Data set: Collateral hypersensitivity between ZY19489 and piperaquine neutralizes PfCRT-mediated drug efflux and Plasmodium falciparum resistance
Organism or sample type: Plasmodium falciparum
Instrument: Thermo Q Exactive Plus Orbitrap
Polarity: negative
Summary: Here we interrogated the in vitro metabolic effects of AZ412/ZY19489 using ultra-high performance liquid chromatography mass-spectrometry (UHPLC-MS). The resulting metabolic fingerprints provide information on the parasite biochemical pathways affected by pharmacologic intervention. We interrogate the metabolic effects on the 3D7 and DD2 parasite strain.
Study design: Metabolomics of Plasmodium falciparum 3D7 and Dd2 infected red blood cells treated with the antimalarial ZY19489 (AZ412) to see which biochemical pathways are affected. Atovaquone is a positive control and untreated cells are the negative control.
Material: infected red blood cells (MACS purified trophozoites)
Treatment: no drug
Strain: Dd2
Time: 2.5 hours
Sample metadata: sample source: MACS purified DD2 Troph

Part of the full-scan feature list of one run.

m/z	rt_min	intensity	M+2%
300.127	0.80	9.2e4	-
187.010	0.81	2.5e5	16
202.026	0.82	1.5e5	-
248.187	0.84	1.8e5	-
283.029	0.85	2.0e5	13
209.004	0.89	3.2e5	-
140.999	0.98	9.6e4	-
141.005	0.99	1.2e5	-
141.028	0.99	1.0e5	-
141.005	1.01	1.0e5	-
141.029	1.02	1.2e5	-
141.034	1.02	9.7e4	-
365.032	1.14	1.1e5	-
634.994	1.14	9.2e4	-
251.051	1.15	1.6e5	-
619.020	1.15	1.1e5	-
447.035	1.15	1.1e5	-
772.015	1.15	8.7e4	-
224.023	1.15	6.1e5	-
291.008	1.15	5.0e5	-
797.042	1.15	4.2e5	-
582.980	1.15	3.9e5	-
455.014	1.15	2.1e5	-
322.000	1.15	2.0e5	-
537.017	1.15	2.0e5	-
127.997	1.15	1.8e5	-
333.055	1.15	1.3e5	-
552.991	1.15	1.2e5	-
145.098	1.15	1.1e5	-
762.961	1.15	7.2e4	-
746.987	1.16	3.1e5	18
415.058	1.16	1.1e5	-
701.024	1.16	1.0e5	-
470.987	1.16	1.0e5	-
227.101	1.16	9.4e4	-
169.048	1.17	5.5e5	-
373.011	1.17	3.5e5	-
322.995	1.17	1.8e5	-
306.981	1.17	9.9e4	-
127.001	1.18	6.0e5	-
500.977	1.18	3.6e5	15
664.984	1.18	3.4e5	16
418.974	1.18	3.0e5	17
336.971	1.18	2.0e5	-
388.985	1.18	1.4e5	-
716.998	1.18	9.2e4	-
680.958	1.18	7.3e4	-
583.984	1.18	7.1e4	-
337.111	1.19	9.2e4	-
348.065	1.20	1.3e5	-
184.059	1.21	3.3e5	-
266.062	1.21	1.4e5	-
250.166	1.21	1.1e5	-
430.068	1.21	9.5e4	-
154.062	1.22	5.4e5	-
173.104	1.22	4.0e5	-
102.056	1.22	3.0e5	-
236.065	1.22	2.9e5	-
263.097	1.22	2.1e5	-
255.108	1.22	2.1e5	-
318.068	1.22	8.7e4	-
419.114	1.22	7.4e4	-
217.003	1.23	1.2e5	-
213.049	1.25	4.2e5	-
186.038	1.25	3.8e5	-
156.028	1.25	3.0e5	-
295.052	1.25	1.2e5	-
391.071	1.25	7.9e4	-
268.041	1.25	7.5e4	-
227.065	1.26	6.8e5	-
309.068	1.26	2.1e5	-
170.043	1.26	1.6e5	-
272.086	1.26	9.3e4	-
104.035	1.27	3.4e5	-
313.113	1.27	1.0e5	-
88.040	1.27	9.9e4	-
200.054	1.27	8.7e4	-
113.036	1.27	8.2e4	-
299.097	1.27	8.0e4	-
284.099	1.28	3.8e5	8
401.098	1.28	2.1e5	-
268.104	1.28	1.3e5	-
364.116	1.28	1.2e5	-
254.088	1.28	9.5e4	-
305.079	1.28	9.1e4	-
405.143	1.29	4.6e5	-
118.051	1.29	3.9e5	-
298.114	1.29	3.3e5	-
311.110	1.29	2.6e5	-
391.127	1.29	1.4e5	-
327.141	1.29	1.3e5	-
237.063	1.29	8.6e4	-
378.132	1.29	8.1e4	-
286.114	1.29	7.8e4	-
665.224	1.29	7.1e4	-
383.161	1.30	5.3e5	-
321.080	1.30	2.0e5	-
237.067	1.30	1.1e5	-
369.145	1.30	1.1e5	-
310.115	1.30	1.0e5	-
